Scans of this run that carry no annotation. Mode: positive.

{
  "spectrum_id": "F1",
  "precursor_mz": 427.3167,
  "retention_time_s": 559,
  "msms": [[90.9773,0.088],[137.0652,0.034],[158.9664,0.058],[184.8897,0.116],[226.9500,0.032],[311.2991,0.033],[425.3551,0.070],[427.3160,1.000]]
}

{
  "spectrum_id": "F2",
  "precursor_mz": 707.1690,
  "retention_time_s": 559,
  "msms": [[184.0743,0.286],[184.8906,0.059],[185.0786,0.052],[242.8501,0.034],[301.0560,0.022],[357.0704,0.024],[401.2989,0.045],[427.3194,0.096],[428.3156,0.028],[705.4345,0.023],[707.1685,1.000]]
}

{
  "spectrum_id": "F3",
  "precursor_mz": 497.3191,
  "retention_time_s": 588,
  "msms": [[90.9776,0.078],[123.0427,0.032],[158.9649,0.213],[184.8893,0.094],[187.0368,0.038],[226.9530,0.135],[429.3326,1.000],[430.3355,0.402],[431.3351,0.045],[494.3183,0.047],[494.5660,0.079],[495.2834,0.038],[495.5678,0.034]]
}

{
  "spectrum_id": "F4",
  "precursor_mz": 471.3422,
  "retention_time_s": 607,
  "msms": [[90.9789,0.030],[104.9932,0.814],[128.9568,0.029],[135.0060,0.048],[184.8895,0.050],[200.9550,0.118],[221.1173,0.027],[242.8512,0.037],[411.3208,0.174],[412.3251,0.070],[469.3882,0.030],[471.3417,1.000]]
}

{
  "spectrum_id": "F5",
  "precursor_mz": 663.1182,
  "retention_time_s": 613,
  "msms": [[90.9757,0.063],[158.9642,0.182],[184.8918,0.065],[200.9527,0.164],[216.9282,0.164],[226.9499,0.346],[231.0617,0.072],[237.1434,0.057],[252.8816,0.115],[311.2978,0.626],[312.3052,0.084],[321.8749,0.063],[388.8499,0.090],[496.2625,0.058],[552.3339,0.063],[607.3851,0.060],[627.5044,0.082],[660.5878,0.101],[661.4168,0.068],[661.4817,0.113],[661.5828,0.076],[663.1163,1.000]]
}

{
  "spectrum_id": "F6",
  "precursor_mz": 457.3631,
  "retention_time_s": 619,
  "msms": [[90.9777,0.034],[154.0541,0.039],[184.8889,0.124],[455.1505,0.039],[455.1877,0.081],[455.2624,0.048],[457.3630,1.000]]
}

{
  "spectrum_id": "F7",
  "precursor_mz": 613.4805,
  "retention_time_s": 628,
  "msms": [[64.9793,0.039],[80.9500,0.039],[90.9772,0.041],[135.0026,0.044],[158.9641,0.052],[193.0837,0.030],[200.9506,0.082],[216.9238,0.210],[218.9185,0.029],[226.9501,0.190],[237.1104,0.051],[255.2301,0.038],[263.1218,0.029],[283.2633,0.221],[284.2702,0.030],[317.2103,0.541],[318.2130,0.165],[319.2234,0.172],[331.2227,0.035],[333.2398,0.029],[409.2206,0.030],[610.3469,0.027],[610.5790,0.040],[611.3649,0.037],[611.4576,0.069],[611.5194,0.037],[611.5568,0.062],[613.4785,1.000]]
}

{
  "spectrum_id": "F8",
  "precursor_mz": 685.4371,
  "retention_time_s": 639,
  "msms": [[158.9657,0.078],[195.0998,0.024],[200.9557,0.022],[216.9223,0.203],[218.9201,0.089],[226.9526,0.158],[342.8667,0.023],[352.8907,0.028],[410.8524,0.022],[617.5069,0.061],[618.5309,0.030],[627.5703,0.025],[683.4288,0.060],[683.5413,0.030],[685.4370,1.000]]
}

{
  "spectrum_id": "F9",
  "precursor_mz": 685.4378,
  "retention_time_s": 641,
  "msms": [[158.9638,0.067],[181.0852,0.021],[216.9242,0.188],[218.9215,0.051],[226.9543,0.149],[253.1422,0.024],[352.8989,0.045],[362.9212,0.019],[615.4987,0.020],[617.5078,0.042],[627.5645,0.040],[683.4429,0.042],[683.5039,0.025],[683.5606,0.033],[685.4360,1.000]]
}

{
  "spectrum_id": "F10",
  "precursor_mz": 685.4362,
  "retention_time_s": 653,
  "msms": [[685.4364,1.000]]
}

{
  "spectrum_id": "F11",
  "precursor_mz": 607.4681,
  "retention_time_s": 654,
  "msms": [[132.9871,0.055],[135.0041,0.048],[158.9651,0.063],[200.9539,0.360],[216.9205,0.078],[218.9220,0.043],[226.9541,0.146],[283.2633,0.380],[284.2712,0.055],[325.2128,1.000],[326.2137,0.115],[327.2261,0.691],[328.2305,0.211],[539.2781,0.050],[604.4368,0.076],[605.2885,0.042],[605.4285,0.178],[607.4691,0.667]]
}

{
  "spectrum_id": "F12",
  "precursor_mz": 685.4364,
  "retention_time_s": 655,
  "msms": [[685.4363,1.000]]
}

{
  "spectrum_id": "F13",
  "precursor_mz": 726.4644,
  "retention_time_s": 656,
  "msms": [[685.4362,1.000],[686.4396,0.514],[687.4431,0.116]]
}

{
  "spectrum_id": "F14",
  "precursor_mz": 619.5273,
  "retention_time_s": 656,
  "msms": [[158.9649,0.019],[216.9221,0.037],[218.9234,0.011],[226.9505,0.015],[321.2385,0.017],[323.2578,0.353],[324.2594,0.095],[393.9747,0.029],[413.9786,0.014],[455.9848,0.019],[475.9980,0.022],[477.9914,0.043],[540.0054,0.123],[541.0134,0.014],[558.0182,0.039],[616.5820,0.011],[617.5096,0.022],[619.5280,1.000]]
}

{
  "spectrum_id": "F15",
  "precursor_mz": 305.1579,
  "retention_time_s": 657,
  "msms": [[91.0550,0.048],[212.2426,0.064],[249.1113,0.048],[303.1392,0.070],[305.1573,1.000]]
}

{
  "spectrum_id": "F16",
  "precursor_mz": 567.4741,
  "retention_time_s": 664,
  "msms": [[90.9772,0.139],[158.9641,0.338],[195.1001,0.037],[226.9527,0.589],[227.9619,0.018],[237.1120,0.047],[251.1293,0.036],[253.1449,0.018],[267.2681,0.094],[282.2798,0.030],[283.2631,0.036],[284.2945,0.066],[298.3503,0.027],[310.3078,0.019],[311.2957,0.080],[312.3237,0.047],[564.3832,0.026],[564.6091,0.499],[565.2862,0.027],[565.4742,0.042],[565.6077,0.259],[567.4733,1.000]]
}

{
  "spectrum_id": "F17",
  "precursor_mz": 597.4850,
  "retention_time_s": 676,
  "msms": [[90.9772,0.085],[123.0424,0.045],[135.0038,0.070],[137.0562,0.039],[158.9643,0.090],[177.0885,0.065],[179.0663,0.038],[190.9267,0.040],[191.0300,0.036],[200.9519,0.158],[216.9243,0.038],[221.1135,0.039],[226.9522,0.245],[237.1117,0.040],[258.9079,0.034],[301.2145,0.185],[311.2951,0.074],[312.3295,0.048],[323.1532,0.030],[594.5815,0.050],[594.6275,0.046],[595.3503,0.037],[595.3879,0.060],[595.4706,0.038],[595.5963,0.049],[597.4847,1.000]]
}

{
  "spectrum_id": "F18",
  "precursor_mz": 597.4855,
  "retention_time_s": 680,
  "msms": [[90.9781,0.058],[132.9889,0.055],[158.9668,0.153],[193.0829,0.063],[200.9523,0.152],[226.9518,0.233],[235.1315,0.048],[237.1105,0.056],[284.2659,0.045],[295.1568,0.068],[303.2319,0.112],[311.2975,0.055],[317.2477,0.130],[318.2494,0.045],[594.5917,0.064],[595.3238,0.098],[595.3789,0.095],[595.5878,0.053],[595.6485,0.063],[597.4834,1.000]]
}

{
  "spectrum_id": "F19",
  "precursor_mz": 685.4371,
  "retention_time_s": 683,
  "msms": [[158.9646,0.012],[211.0972,0.011],[216.9239,0.051],[218.9235,0.013],[226.9542,0.034],[559.5119,0.039],[627.5263,0.009],[683.3650,0.011],[683.4443,0.016],[683.5767,0.012],[683.6300,0.023],[685.4362,1.000]]
}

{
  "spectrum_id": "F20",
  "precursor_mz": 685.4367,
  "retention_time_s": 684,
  "msms": [[90.9769,0.009],[158.9655,0.018],[193.0823,0.009],[216.9250,0.036],[218.9180,0.014],[226.9505,0.073],[243.9388,0.010],[251.1255,0.014],[343.2229,0.010],[460.1835,0.011],[559.5101,0.016],[683.4273,0.012],[683.6129,0.009],[685.4360,1.000]]
}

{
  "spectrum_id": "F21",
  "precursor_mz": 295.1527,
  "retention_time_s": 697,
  "msms": [[90.9776,1.000],[158.9647,0.386],[179.0684,0.200],[195.0986,0.050],[226.9511,0.074],[235.0918,0.073],[237.1113,0.160],[293.1336,0.054],[295.1544,0.048]]
}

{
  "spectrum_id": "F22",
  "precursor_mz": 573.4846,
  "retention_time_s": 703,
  "msms": [[90.9774,0.054],[123.0404,0.045],[158.9653,0.098],[162.9985,0.106],[175.0352,0.059],[179.0680,0.047],[195.0993,0.045],[211.0910,0.044],[215.0628,0.053],[216.9286,0.048],[226.9562,0.091],[291.2354,0.083],[298.9783,0.079],[437.1963,0.052],[570.5593,0.066],[571.2668,0.047],[571.4141,0.111],[571.4608,0.062],[571.5081,0.054],[573.4830,1.000]]
}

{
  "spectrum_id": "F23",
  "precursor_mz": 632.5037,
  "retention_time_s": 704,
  "msms": [[90.9778,0.079],[151.0766,0.073],[158.9655,0.232],[177.0907,0.016],[202.1228,0.094],[217.1457,0.024],[226.9534,0.512],[338.1751,0.044],[349.1821,0.064],[351.1880,0.023],[362.9294,0.060],[366.2066,0.055],[367.2139,0.018],[575.3278,0.019],[588.4476,0.024],[615.4813,0.016],[616.4709,0.038],[617.4792,0.032],[629.4937,0.017],[630.4929,0.021],[632.5049,1.000]]
}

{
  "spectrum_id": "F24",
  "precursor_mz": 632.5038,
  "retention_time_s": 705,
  "msms": [[90.9769,0.086],[137.0592,0.027],[151.0741,0.067],[158.9654,0.288],[194.0933,0.026],[202.1238,0.075],[226.9519,0.857],[338.1768,0.046],[349.1839,0.060],[362.9272,0.060],[366.1762,0.030],[366.2095,0.029],[367.2077,0.040],[588.4352,0.032],[615.4747,0.026],[616.4702,0.057],[617.4794,0.027],[629.5005,0.027],[632.5015,1.000]]
}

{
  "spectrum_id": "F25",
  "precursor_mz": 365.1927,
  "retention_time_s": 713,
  "msms": [[90.9775,1.000],[137.0565,0.043],[158.9645,0.431],[162.9964,0.062],[179.0711,0.032],[195.1012,0.041],[219.0999,0.036],[219.1334,0.032],[226.9529,0.228],[235.1319,0.035],[237.1082,0.062],[249.1104,0.041],[277.1407,0.038],[305.1432,0.038],[305.2075,0.036],[307.1531,0.050],[309.1671,0.036],[363.1789,0.046]]
}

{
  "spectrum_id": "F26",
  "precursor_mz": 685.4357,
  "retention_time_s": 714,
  "msms": [[123.0422,0.018],[137.0601,0.015],[158.9677,0.039],[216.9216,0.033],[226.9493,0.042],[237.1146,0.014],[253.1079,0.010],[683.3535,0.029],[683.4321,0.021],[683.5163,0.011],[683.6219,0.023],[685.4370,1.000]]
}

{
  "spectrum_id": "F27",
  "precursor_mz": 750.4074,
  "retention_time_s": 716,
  "msms": [[216.9236,0.048],[226.9545,0.056],[709.3828,1.000],[710.3856,0.482],[711.3794,0.467],[712.3795,0.188],[713.3980,0.035]]
}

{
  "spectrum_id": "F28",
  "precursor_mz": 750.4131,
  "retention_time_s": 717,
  "msms": [[90.9782,0.035],[158.9639,0.096],[193.0851,0.051],[216.9264,0.124],[226.9506,0.260],[253.1058,0.039],[270.9787,0.036],[343.2246,0.052],[709.3837,1.000],[710.3318,0.047],[710.3847,0.472],[711.3795,0.542],[712.3813,0.207],[713.3892,0.037],[747.6031,0.037],[748.5529,0.037],[750.4243,0.037]]
}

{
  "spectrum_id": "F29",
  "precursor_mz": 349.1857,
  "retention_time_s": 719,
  "msms": [[90.9782,0.036],[158.9643,0.058],[235.0936,0.120],[237.1101,0.039],[293.1339,0.114],[347.1715,0.072],[347.2155,0.046],[347.2575,0.044],[349.1842,1.000]]
}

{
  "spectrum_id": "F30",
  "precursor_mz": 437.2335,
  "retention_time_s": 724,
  "msms": [[80.9483,0.043],[90.9763,0.113],[107.9676,0.074],[115.0764,0.038],[158.9620,0.067],[184.8893,0.055],[193.0547,0.037],[226.9539,0.041],[371.1602,0.067],[372.1653,0.041],[435.2260,0.099],[437.2359,1.000]]
}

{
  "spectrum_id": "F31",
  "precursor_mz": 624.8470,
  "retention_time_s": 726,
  "msms": [[200.9529,0.045],[226.9529,0.039],[477.9890,0.047],[540.0057,0.109],[558.0161,0.036],[622.0288,1.000],[623.0326,0.147]]
}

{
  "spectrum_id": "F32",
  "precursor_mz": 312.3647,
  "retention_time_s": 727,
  "msms": [[90.9777,0.089],[107.9667,0.122],[121.1005,0.061],[189.1133,0.058],[253.1272,0.055],[312.3629,1.000]]
}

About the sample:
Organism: Mus musculus
Mass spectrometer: maXis
Study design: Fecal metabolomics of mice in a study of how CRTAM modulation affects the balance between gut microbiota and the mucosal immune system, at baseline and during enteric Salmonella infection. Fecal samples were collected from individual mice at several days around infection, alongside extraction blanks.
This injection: time: day 11; health: unhealthy (Salmonella infected); treatment: Salmonella infection; method: C18 reverse phase, positive ESI, Bruker maXis Impact; sex: male; material: feces; extract: 50% methanol
Title: SEED - Mouse Fecal Samples
Accession: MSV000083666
